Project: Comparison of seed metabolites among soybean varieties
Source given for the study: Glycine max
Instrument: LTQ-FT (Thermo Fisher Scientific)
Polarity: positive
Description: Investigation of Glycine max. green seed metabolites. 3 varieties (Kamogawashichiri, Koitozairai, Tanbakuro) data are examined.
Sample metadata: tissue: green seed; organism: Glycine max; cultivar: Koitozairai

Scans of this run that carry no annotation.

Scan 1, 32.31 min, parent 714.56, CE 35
534.42 (168)
573.50 (79)
696.40 (999)

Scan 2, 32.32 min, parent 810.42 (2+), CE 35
666.13 (196)
679.92 (359)
680.56 (356)
722.36 (94)
723.10 (99)
736.70 (999)
737.70 (150)
787.87 (88)
788.64 (66)
793.20 (72)
1065.61 (107)
1164.64 (172)
1165.58 (110)
1221.64 (67)

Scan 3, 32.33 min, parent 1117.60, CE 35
365.39 (54)
405.48 (293)
421.32 (70)
423.31 (796)
525.31 (188)
542.99 (56)
581.34 (999)
598.53 (64)
599.16 (290)
599.77 (76)
617.16 (93)
683.40 (140)
779.12 (60)
971.15 (783)

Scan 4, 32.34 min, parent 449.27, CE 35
169.09 (77)
245.32 (53)
263.26 (49)
337.33 (999)
431.13 (299)

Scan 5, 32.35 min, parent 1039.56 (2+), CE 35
405.33 (162)
423.41 (999)
567.01 (239)
581.32 (278)
584.88 (276)
599.36 (334)
664.39 (180)
700.30 (307)
725.15 (449)
743.41 (259)
892.24 (285)
985.47 (267)
1003.47 (254)
1021.26 (473)

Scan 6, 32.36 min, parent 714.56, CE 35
534.42 (137)
573.47 (70)
696.36 (999)

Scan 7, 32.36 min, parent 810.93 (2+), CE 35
665.88 (107)
666.68 (133)
680.12 (631)
681.13 (107)
722.46 (117)
723.24 (118)
727.81 (88)
736.70 (999)
737.64 (168)
788.21 (159)
1065.55 (98)
1164.66 (207)
1165.66 (106)
1221.66 (105)

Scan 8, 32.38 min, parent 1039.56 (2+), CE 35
423.29 (999)
566.66 (261)
567.34 (158)
581.33 (322)
599.43 (275)
617.03 (96)
725.30 (621)
731.11 (455)
742.92 (405)
760.93 (213)
889.44 (106)
892.14 (333)
907.13 (286)
972.89 (587)

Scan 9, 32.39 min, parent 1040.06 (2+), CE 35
405.50 (249)
423.40 (999)
567.13 (514)
581.48 (808)
585.05 (329)
617.08 (249)
725.17 (750)
731.05 (341)
742.54 (232)
743.19 (430)
760.88 (319)
893.21 (222)
907.20 (378)
972.84 (223)

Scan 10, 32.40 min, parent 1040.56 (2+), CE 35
423.33 (778)
441.34 (234)
566.99 (510)
581.41 (619)
585.04 (485)
599.10 (237)
617.37 (246)
725.11 (999)
731.17 (478)
742.90 (548)
761.01 (402)
893.08 (190)
906.97 (449)
973.03 (621)

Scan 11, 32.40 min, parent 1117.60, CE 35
405.54 (209)
423.46 (972)
441.41 (111)
525.13 (77)
533.51 (45)
551.43 (67)
569.48 (50)
581.55 (999)
599.28 (255)
617.30 (97)
683.33 (167)
779.23 (93)
790.62 (55)
971.17 (461)

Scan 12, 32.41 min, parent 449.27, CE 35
169.12 (72)
245.37 (56)
263.36 (55)
337.38 (999)
431.10 (286)

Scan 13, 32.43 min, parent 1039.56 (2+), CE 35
405.51 (169)
423.51 (999)
441.29 (283)
567.04 (636)
581.49 (759)
585.05 (395)
599.33 (428)
617.26 (231)
725.17 (819)
731.23 (320)
742.98 (378)
761.18 (285)
907.24 (340)
972.45 (140)

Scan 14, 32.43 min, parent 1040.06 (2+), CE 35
405.47 (251)
423.50 (906)
441.22 (274)
567.10 (559)
581.42 (999)
585.02 (335)
599.34 (251)
617.16 (426)
725.23 (645)
731.17 (249)
742.86 (722)
761.23 (222)
907.11 (433)
972.86 (336)

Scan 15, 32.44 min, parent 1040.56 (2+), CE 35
405.35 (312)
423.39 (992)
567.04 (737)
581.35 (625)
585.02 (595)
599.09 (243)
617.12 (241)
725.25 (999)
731.09 (464)
742.90 (964)
761.11 (406)
892.97 (215)
906.93 (541)
973.05 (266)

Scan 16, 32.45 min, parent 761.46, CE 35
245.02 (276)
337.35 (532)
423.32 (713)
441.89 (218)
567.19 (251)
581.27 (971)
599.27 (977)
599.90 (194)
617.34 (645)
618.80 (175)
664.24 (259)
723.79 (160)
725.17 (999)
743.47 (348)

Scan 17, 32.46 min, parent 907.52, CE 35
305.03 (43)
405.47 (174)
423.38 (999)
441.36 (173)
567.13 (493)
580.87 (142)
581.54 (340)
584.99 (123)
599.32 (137)
617.16 (93)
725.20 (405)
730.74 (77)
742.92 (112)
760.73 (50)

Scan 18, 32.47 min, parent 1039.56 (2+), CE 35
379.54 (112)
423.29 (999)
533.83 (128)
566.85 (524)
581.31 (748)
584.85 (307)
725.05 (667)
731.03 (239)
743.02 (400)
761.24 (151)
889.07 (195)
892.99 (195)
907.21 (242)
972.85 (325)

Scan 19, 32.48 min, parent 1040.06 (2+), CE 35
405.53 (287)
423.39 (999)
441.34 (165)
567.01 (326)
581.46 (699)
585.11 (249)
599.23 (297)
617.20 (274)
725.31 (717)
731.05 (260)
743.06 (637)
760.71 (210)
907.00 (290)
973.03 (377)

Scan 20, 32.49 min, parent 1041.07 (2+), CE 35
423.35 (633)
567.03 (472)
581.39 (703)
585.08 (390)
599.17 (228)
617.12 (242)
725.23 (999)
726.42 (176)
731.18 (272)
742.57 (324)
743.28 (596)
761.05 (474)
907.05 (393)
972.90 (280)

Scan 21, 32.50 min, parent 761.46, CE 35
227.19 (266)
337.33 (396)
405.36 (469)
423.45 (999)
506.00 (205)
567.05 (305)
581.46 (850)
599.12 (360)
617.33 (216)
648.57 (275)
664.61 (243)
673.31 (349)
725.13 (876)
742.97 (564)

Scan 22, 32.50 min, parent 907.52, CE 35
305.25 (73)
405.35 (282)
423.42 (999)
441.29 (409)
567.18 (764)
580.82 (148)
581.58 (563)
584.87 (420)
599.30 (428)
617.38 (127)
713.18 (99)
725.22 (677)
731.00 (266)
742.89 (424)

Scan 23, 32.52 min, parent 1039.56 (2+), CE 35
423.45 (999)
567.11 (183)
581.45 (624)
599.42 (222)
617.05 (304)
725.14 (385)
731.13 (472)
742.97 (353)
760.59 (332)
889.12 (207)
893.12 (196)
906.85 (154)
907.47 (174)
973.03 (678)

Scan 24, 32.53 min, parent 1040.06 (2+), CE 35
405.41 (301)
423.37 (999)
441.50 (231)
567.19 (776)
581.40 (733)
584.99 (359)
725.30 (960)
730.92 (321)
742.43 (323)
743.23 (421)
760.91 (505)
893.15 (203)
907.07 (375)
972.84 (765)

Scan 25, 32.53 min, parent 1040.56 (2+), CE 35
423.36 (999)
441.37 (305)
567.06 (496)
581.38 (839)
585.08 (398)
599.27 (293)
725.09 (951)
731.06 (412)
742.97 (879)
752.35 (269)
760.73 (306)
888.81 (241)
907.01 (491)
972.93 (528)

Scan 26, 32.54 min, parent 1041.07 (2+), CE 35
423.42 (880)
567.08 (855)
581.41 (488)
584.95 (540)
599.38 (250)
617.21 (353)
725.09 (720)
726.08 (219)
731.00 (467)
742.98 (999)
743.91 (239)
760.92 (638)
906.99 (532)
973.14 (514)

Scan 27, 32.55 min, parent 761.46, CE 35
337.50 (162)
376.16 (140)
391.13 (325)
423.45 (871)
549.38 (156)
567.10 (188)
581.56 (482)
582.74 (308)
585.15 (146)
599.34 (836)
673.49 (300)
708.95 (167)
725.03 (999)
743.23 (338)

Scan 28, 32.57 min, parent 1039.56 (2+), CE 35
405.40 (159)
423.41 (999)
441.47 (222)
535.66 (101)
566.83 (230)
567.54 (96)
581.28 (355)
584.90 (397)
599.70 (91)
725.09 (245)
742.08 (105)
743.13 (307)
761.01 (286)
1652.86 (99)

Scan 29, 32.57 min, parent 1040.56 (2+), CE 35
405.44 (322)
423.47 (711)
441.42 (178)
566.91 (573)
581.49 (606)
584.85 (403)
599.19 (258)
725.08 (939)
730.96 (463)
742.89 (999)
761.04 (582)
889.01 (200)
906.99 (397)
972.96 (282)

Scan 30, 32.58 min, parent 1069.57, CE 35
365.43 (51)
405.42 (249)
423.43 (834)
441.46 (78)
566.54 (99)
567.19 (389)
581.49 (748)
584.99 (159)
599.38 (137)
725.14 (770)
731.04 (85)
742.90 (343)
760.61 (48)
923.12 (999)
